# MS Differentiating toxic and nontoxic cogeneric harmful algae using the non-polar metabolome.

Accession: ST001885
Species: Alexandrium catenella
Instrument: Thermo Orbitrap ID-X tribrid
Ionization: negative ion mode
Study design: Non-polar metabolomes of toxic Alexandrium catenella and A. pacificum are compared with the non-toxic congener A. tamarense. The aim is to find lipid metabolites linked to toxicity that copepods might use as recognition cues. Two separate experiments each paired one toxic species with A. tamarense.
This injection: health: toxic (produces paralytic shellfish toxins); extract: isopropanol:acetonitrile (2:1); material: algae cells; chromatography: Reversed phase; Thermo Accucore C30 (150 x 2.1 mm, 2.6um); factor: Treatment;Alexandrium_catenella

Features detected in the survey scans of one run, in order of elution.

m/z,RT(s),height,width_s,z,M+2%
162.841,48,9.5e4,8,-,-
433.118,48,9.4e4,4,-,-
236.093,48,9.0e4,2,-,-
196.025,48,8.8e4,8,-,-
230.997,48,8.6e4,7,-,-
263.070,48,8.6e4,6,-,-
207.007,48,8.5e4,6,-,-
240.052,48,8.5e4,4,-,-
210.041,48,7.8e4,7,-,-
173.030,49,4.3e5,11,1,16
192.067,49,3.4e5,7,-,-
341.124,49,3.3e5,5,1,-
332.150,49,2.3e5,5,-,-
297.869,49,2.0e5,7,-,-
299.866,49,1.9e5,8,-,-
482.133,49,1.8e5,7,-,-
280.047,49,1.6e5,5,-,-
373.142,49,1.5e5,7,-,-
300.102,49,1.5e5,3,-,-
410.071,49,1.5e5,3,-,-
351.145,49,1.4e5,9,-,-
293.080,49,1.4e5,5,-,-
200.999,49,1.3e5,9,-,-
342.119,49,1.2e5,3,-,-
212.057,49,1.2e5,12,-,-
310.093,49,1.2e5,3,-,-
307.119,49,9.4e4,7,-,-
417.169,49,7.8e4,5,-,-
297.134,49,4.6e5,7,1,-
379.116,49,3.5e5,6,-,-
371.127,49,2.5e5,6,-,-
423.143,49,2.4e5,6,1,-
363.121,49,2.0e5,7,-,-
451.138,49,2.0e5,6,-,-
391.153,49,2.0e5,6,-,-
309.135,49,1.8e5,9,-,-
408.125,49,1.8e5,4,-,-
949.671,49,1.7e5,6,-,-
501.921,49,1.6e5,5,-,-
361.142,49,1.6e5,4,-,-
